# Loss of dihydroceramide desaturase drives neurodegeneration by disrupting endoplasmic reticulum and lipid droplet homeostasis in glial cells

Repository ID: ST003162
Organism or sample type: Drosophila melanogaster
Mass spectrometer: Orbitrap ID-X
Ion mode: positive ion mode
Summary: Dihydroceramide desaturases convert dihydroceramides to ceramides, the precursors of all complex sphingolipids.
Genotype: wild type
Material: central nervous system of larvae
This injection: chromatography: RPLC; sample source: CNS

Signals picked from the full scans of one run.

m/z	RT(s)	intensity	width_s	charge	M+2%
505.448	876	3.1e4	5	-	-
288.922	876	2.7e4	123	-	-
560.507	876	1.3e5	5	1	-
576.449	876	1.2e5	2	-	-
591.467	877	2.8e4	2	-	-
504.445	877	8.8e4	5	-	-
719.542	877	7.8e4	7	-	-
424.363	877	3.5e4	61	-	-
257.074	877	3.2e4	51	-	-
880.620	877	3.2e4	17	-	-
1254.838	877	2.9e4	2	-	-
749.545	877	2.7e4	10	-	-
980.594	877	2.5e4	75	-	-
468.390	877	4.6e4	85	-	-
924.646	877	3.7e4	36	-	-
481.369	877	2.8e4	3	-	-
572.437	879	8.4e4	93	-	-
253.239	879	7.4e4	8	-	-
892.542	879	5.4e4	5	-	-
658.510	879	3.8e4	7	-	-
657.474	879	3.7e4	3	-	-
765.547	879	3.7e4	3	-	-
371.316	879	3.6e4	264	-	-
726.507	879	3.5e4	5	-	-
298.347	879	2.8e4	39	-	-
532.434	879	1.4e5	1	-	-
1227.811	879	1.2e5	5	1	-
645.523	879	1.2e5	6	-	-
766.523	879	9.1e4	5	1	-
1219.894	879	6.2e4	3	-	-
556.442	879	5.4e4	9	-	-
642.495	879	4.0e4	3	-	-
600.469	879	3.7e4	4	-	-
239.149	879	2.9e4	4	-	-
729.354	879	1.4e5	7	-	-
949.281	879	7.8e4	4	-	-
279.093	879	5.1e4	658	-	-
512.416	879	4.5e4	21	-	-
647.512	879	4.0e4	3	-	-
773.318	880	1.4e5	7	1	-
531.363	880	1.4e5	4	-	-
591.456	880	1.1e5	8	-	-
531.459	880	1.1e5	3	-	-
633.500	880	8.6e4	2	-	-
1111.874	880	7.7e4	6	-	-
273.188	880	7.3e4	6	-	-
858.294	880	7.3e4	4	-	-
905.317	880	7.2e4	6	-	-
432.280	880	3.7e4	3	-	-
621.377	880	1.2e5	6	-	-
574.450	880	7.7e4	7	-	-
602.481	880	6.0e4	4	-	-
1081.838	881	1.6e5	5	1	-
1226.807	881	1.6e5	4	-	-
611.348	881	1.1e5	6	-	-
346.213	881	1.0e5	3	-	-
730.357	881	5.9e4	4	-	-
927.299	881	1.2e5	6	-	-
622.380	881	6.6e4	5	-	-
641.492	882	1.1e5	6	-	-
683.348	882	1.0e5	5	-	-
745.319	882	9.5e4	7	1	-
660.559	882	8.4e4	7	-	-
650.502	882	7.9e4	3	-	-
768.598	882	7.7e4	7	-	-
962.492	882	5.7e4	6	-	-
360.362	882	4.5e4	2	-	-
592.488	882	5.5e4	7	-	-
836.594	882	5.1e4	2	-	-
1316.927	883	1.7e5	4	1	49
767.301	883	7.5e4	8	-	-
831.586	883	1.4e5	6	1	-
374.917	883	7.6e4	24	-	-
984.474	883	7.2e4	7	-	-
704.546	883	5.1e4	3	-	-
831.495	884	7.1e4	6	-	-
730.357	884	4.8e4	2	-	-
646.528	884	4.7e4	4	-	-
779.539	884	1.5e5	6	-	-
858.295	884	5.0e4	3	-	-
698.499	884	4.4e4	4	-	-
1154.749	884	4.2e4	3	1	-
515.366	884	3.9e4	2	-	-
955.503	884	3.7e4	4	-	-
690.498	884	3.6e4	4	-	-
830.492	885	1.5e5	6	-	-
755.608	885	5.3e4	6	-	-
846.523	885	3.7e4	3	-	-
675.571	885	3.2e4	2	-	-
863.513	885	4.8e4	4	-	-
572.863	885	4.7e4	2	-	-
647.513	885	3.1e4	5	-	-
727.533	886	4.4e4	3	-	-
578.444	886	3.9e4	2	-	-
679.538	886	3.5e4	3	-	-
575.504	886	1.2e5	6	-	-
607.508	886	2.9e4	3	-	-
1101.790	887	3.3e4	4	-	-
883.531	887	1.7e5	6	1	-
861.549	887	1.4e5	5	-	-
785.579	887	1.2e5	14	-	-
1099.785	887	9.7e4	5	-	-
379.336	887	9.5e4	4	-	-
726.530	887	6.8e4	5	-	-
769.499	887	6.6e4	6	-	-
747.517	887	5.9e4	6	1	-
981.518	887	5.5e4	4	-	-
768.577	887	4.4e4	5	1	-
704.479	887	4.4e4	7	-	-
1081.476	887	3.4e4	2	-	-
654.362	887	3.2e4	5	-	-
601.519	887	1.6e5	6	1	-
906.606	887	1.1e5	5	1	-
647.539	887	2.8e4	3	-	-
1122.861	887	2.8e4	4	-	-
906.516	888	2.8e4	5	-	-
610.577	888	8.5e4	11	-	-
862.552	888	7.9e4	5	1	-
1100.788	888	6.3e4	5	-	-
571.391	888	4.8e4	5	-	-
881.584	888	2.9e4	4	-	-
344.228	888	2.6e4	15	-	-
858.462	888	2.6e4	6	-	-
380.338	888	2.4e4	5	-	-
590.445	889	5.3e4	4	-	-
1115.779	889	3.7e4	3	1	-
571.380	889	3.0e4	5	-	-
1226.807	889	2.8e4	6	1	-
767.330	889	2.5e4	5	-	-
518.493	889	6.3e4	5	1	-
620.492	889	1.6e5	5	1	7
641.502	889	1.1e5	6	1	13
703.476	889	9.6e4	6	-	-
905.512	889	5.5e4	6	-	-
857.458	889	5.1e4	6	-	-
606.476	889	5.0e4	5	1	-
879.440	889	4.2e4	5	1	-
1059.493	889	2.8e4	5	-	-
640.588	889	2.4e4	14	-	-
835.476	890	2.5e4	4	-	-
788.454	890	2.4e4	6	-	-
605.456	890	1.2e5	5	1	9
1254.838	890	4.3e4	5	1	-
595.470	890	4.0e4	6	-	-
493.353	890	2.7e4	14	2	-
550.881	890	2.6e4	8	-	-
746.561	890	4.1e4	15	-	-
901.422	890	2.9e4	6	-	-
576.450	891	9.9e4	4	-	-
738.495	891	6.3e4	6	-	-
820.441	891	2.9e4	6	1	-
664.464	891	2.8e4	6	-	-
934.434	892	9.3e4	7	-	-
1428.006	892	4.0e4	5	1	-
950.401	892	3.4e4	6	1	-
611.580	892	2.9e4	10	-	-
801.612	892	7.4e4	6	1	-
843.448	892	6.6e4	7	-	-
1088.416	892	4.0e4	4	-	-
821.466	892	3.3e4	5	1	-
798.459	892	3.0e4	6	1	-
826.458	892	3.0e4	6	1	-
912.453	892	1.3e5	6	1	18
890.471	892	7.2e4	6	1	-
978.398	892	4.7e4	6	1	-
1132.379	892	2.4e4	5	-	-
573.488	893	9.4e4	5	1	-
815.627	893	7.6e4	6	1	-
956.416	893	7.0e4	7	1	-
935.438	893	5.2e4	6	1	-
752.462	893	3.2e4	5	1	-
837.432	893	2.7e4	5	-	-
972.383	893	2.6e4	6	-	-
928.421	893	3.6e4	7	1	-
1110.398	893	3.3e4	6	-	-
844.452	893	2.9e4	7	1	-
544.457	893	2.7e4	7	-	-
470.420	894	6.3e4	13	1	-
724.507	894	4.4e4	27	-	-
425.363	894	2.8e4	26	-	-
326.870	894	2.6e4	18	-	-
766.532	895	3.1e4	10	-	-
745.557	896	1.1e5	14	-	-
889.529	896	5.1e4	14	1	-
274.976	896	2.5e4	74	-	-
980.515	896	6.3e4	13	-	-
1024.479	896	2.7e4	9	-	-
1002.497	896	4.7e4	7	1	-
872.539	896	3.3e4	6	-	-
517.903	897	6.4e4	8	2	-
1034.797	897	4.5e4	8	1	28
390.882	897	2.5e4	32	-	-
790.559	897	7.6e4	6	1	-
282.906	897	3.6e4	36	-	-
321.878	897	2.9e4	18	-	-
389.865	897	2.5e4	12	-	-
795.514	897	2.5e4	5	1	-
594.845	899	4.0e4	19	-	-
304.888	899	3.6e4	21	-	-
766.524	899	7.1e4	5	1	-
412.864	899	4.7e4	20	-	-
984.473	899	4.3e4	5	-	-
224.907	899	4.2e4	15	-	-
831.495	899	3.6e4	5	-	-
434.846	900	5.2e4	13	-	-
392.331	900	2.6e4	6	-	-
808.510	900	1.5e5	7	1	17
724.572	900	1.3e5	5	1	14
440.863	900	1.1e5	19	-	-
327.895	900	7.5e4	12	-	-
264.899	900	5.9e4	20	-	-
831.586	900	4.5e4	6	1	-
616.827	900	3.7e4	12	-	-
456.828	900	3.5e4	11	-	-
1006.455	900	3.3e4	4	1	-
547.823	900	3.1e4	12	-	-
396.899	901	1.2e5	22	-	-
462.845	901	7.8e4	12	-	-
830.492	901	7.4e4	6	-	-
794.614	901	3.1e4	5	1	-
752.604	901	2.7e4	6	-	-
676.491	901	6.7e4	6	1	-
638.809	901	3.1e4	11	-	-
288.922	901	3.0e4	21	-	-
418.881	902	1.6e5	20	-	-
422.399	902	5.2e4	6	1	-
277.927	902	3.5e4	21	-	-
412.873	902	3.5e4	9	-	-
434.855	902	2.7e4	19	-	-
541.805	902	2.7e4	12	-	-
447.345	903	2.7e4	33	-	-
774.528	903	3.4e4	5	1	-
208.181	903	3.3e4	10	-	-
979.401	905	3.4e4	8	-	-
767.557	905	2.9e4	29	-	-
512.504	905	5.8e4	29	-	-
714.540	905	4.4e4	3	1	-
837.431	905	4.3e4	7	1	-
714.554	905	2.6e4	5	-	-
950.400	906	5.9e4	7	-	-
760.477	906	5.2e4	7	-	-
1451.993	906	4.1e4	5	-	-
816.429	906	3.1e4	7	1	-
890.471	906	1.7e5	7	1	-
843.448	906	1.4e5	8	1	16
1471.969	906	6.8e4	4	1	-
774.444	906	5.1e4	7	1	-
1088.416	906	4.8e4	7	1	-
815.449	906	3.9e4	7	1	-
822.470	906	3.9e4	6	1	-
1063.375	906	3.2e4	8	1	-
929.424	906	3.1e4	7	-	-
1493.951	906	3.0e4	4	-	-
1154.361	906	2.9e4	8	-	-
739.498	906	2.8e4	6	-	-
729.524	906	2.8e4	7	-	-
1192.211	906	2.7e4	2	2	-
935.528	906	2.5e4	6	1	-
956.416	907	1.3e5	8	1	13
715.472	907	2.6e4	4	-	-
1449.987	907	1.1e5	5	1	-
759.565	907	7.1e4	6	1	-
826.458	907	6.9e4	6	1	-
766.553	907	5.6e4	30	-	-
728.520	907	3.5e4	8	-	-
660.519	907	3.5e4	5	-	-
780.569	907	3.2e4	19	1	-
688.551	907	3.0e4	6	-	-
913.456	907	1.4e5	6	1	-
935.438	907	9.4e4	7	1	-
978.398	907	8.1e4	8	-	-
821.466	907	7.2e4	7	-	-
820.441	907	7.0e4	7	1	-
798.459	907	6.8e4	6	1	-
928.421	907	6.5e4	8	-	-
1110.397	907	4.7e4	7	1	-
1132.379	907	3.8e4	7	-	-
461.273	907	3.7e4	8	-	-
1473.976	907	2.7e4	4	-	-
905.418	907	2.6e4	5	1	-
787.596	907	2.6e4	6	-	-
894.445	907	2.6e4	5	-	-
682.562	907	2.5e4	5	-	-
752.462	908	6.6e4	6	1	-
972.383	908	4.9e4	7	-	-
654.530	908	4.5e4	5	1	-
1494.954	908	3.2e4	5	-	-
951.404	908	2.6e4	8	-	-
718.583	909	3.1e4	4	1	-
490.462	910	8.2e4	6	1	-
1454.021	910	3.1e4	5	1	68
645.476	912	2.7e4	8	2	-
253.239	913	7.4e4	10	-	-
412.873	913	3.3e4	6	-	-
412.864	914	3.9e4	10	-	-
743.240	914	2.8e4	4	1	40
928.560	915	4.8e4	8	-	-
744.260	915	3.7e4	6	-	-
858.482	915	2.6e4	11	-	-
716.229	915	1.3e5	6	1	46
462.845	915	6.8e4	8	-	-
581.406	915	2.9e4	13	-	-
739.525	916	9.1e4	5	-	-
869.464	916	6.4e4	11	1	-
681.472	916	5.3e4	5	1	-
929.563	916	3.9e4	5	-	-
754.561	916	1.1e5	5	1	-
725.510	916	7.1e4	5	1	-
886.513	916	4.5e4	8	1	-
732.585	916	4.3e4	3	-	-
960.450	917	9.0e4	7	1	-
1004.414	917	3.4e4	11	-	-
982.432	918	6.7e4	11	1	-
599.503	918	7.3e4	6	1	-
916.486	918	5.9e4	8	-	-
976.416	918	3.3e4	10	-	-
954.437	918	3.1e4	8	1	-
852.474	918	3.0e4	7	1	-
847.482	918	3.0e4	7	1	-
1480.036	918	4.2e4	4	1	63
841.643	919	9.4e4	6	1	-
778.477	919	3.4e4	7	-	-
846.456	919	3.3e4	6	-	-
732.592	919	1.6e5	3	-	-
938.468	919	1.2e5	9	1	18
1472.068	919	1.1e5	5	1	51
917.489	919	4.5e4	5	-	-
1059.440	919	3.9e4	10	-	-
909.521	919	3.4e4	6	-	-
855.487	919	3.1e4	7	-	-
1136.413	919	2.7e4	7	-	-
840.516	920	1.4e5	7	1	-
1465.102	920	1.1e5	5	1	-
837.548	920	1.1e5	8	1	-
777.594	920	1.1e5	5	1	-
827.627	920	8.9e4	7	1	-
750.587	920	6.3e4	5	-	-
884.493	920	5.4e4	6	-	-
853.508	920	4.6e4	6	-	-
792.613	920	4.4e4	4	-	-
1494.049	920	4.2e4	4	1	43
1106.462	920	3.5e4	8	-	-
864.499	920	3.2e4	5	-	-
824.475	920	3.1e4	6	-	-
861.491	920	3.1e4	6	-	-
969.450	920	2.7e4	8	-	-
998.399	920	2.5e4	7	-	-
822.523	920	1.5e5	7	1	-
819.658	920	1.2e5	5	-	-
770.509	920	9.6e4	7	1	20
1150.427	920	4.0e4	8	1	-
855.579	921	1.6e5	8	1	-
1464.099	921	1.3e5	5	-	-
577.519	921	1.1e5	8	-	-
859.530	921	1.1e5	8	-	-
816.506	921	9.6e4	7	-	-
882.606	921	7.4e4	8	-	-
812.494	921	6.6e4	7	1	32
755.037	921	6.6e4	5	-	-
908.517	921	6.4e4	6	-	-
890.510	921	3.8e4	7	1	-
744.046	921	3.3e4	5	-	-
854.010	921	3.3e4	5	2	-
1053.424	921	3.2e4	6	-	-
751.591	921	3.1e4	6	-	-
750.625	921	2.9e4	6	-	-
833.674	921	9.9e4	6	1	17
968.448	921	5.6e4	7	-	-
709.581	921	5.6e4	5	-	-
946.465	921	4.3e4	8	-	-
842.518	921	2.5e4	7	-	-
974.463	921	1.1e5	7	-	-
820.662	921	5.6e4	6	-	-
733.588	921	4.7e4	7	-	-
833.496	921	4.1e4	6	1	-
702.507	922	1.3e5	7	1	-
860.534	922	4.6e4	9	-	-
817.509	922	4.2e4	7	-	-
578.523	922	4.0e4	8	1	-
881.513	922	3.2e4	10	-	-
575.445	922	5.4e4	5	1	-
862.589	922	3.7e4	7	1	-
897.471	922	3.2e4	8	1	-
852.508	922	2.8e4	4	-	-
708.577	923	1.0e5	6	-	-
1128.445	923	4.8e4	7	1	-
975.466	923	4.7e4	7	-	-
883.610	923	3.3e4	8	-	-
865.001	923	3.0e4	6	2	-
924.491	923	3.3e4	5	-	-
368.425	923	2.8e4	8	-	-
732.592	924	1.0e5	2	-	-
1238.843	924	2.7e4	7	-	-
1239.846	925	3.4e4	7	-	-
1415.055	925	2.7e4	6	1	-
567.405	926	8.4e4	5	1	-
1393.074	926	5.0e4	5	1	30
1079.401	926	3.1e4	7	-	-
478.438	926	3.1e4	45	-	-
881.455	926	1.4e5	7	-	-
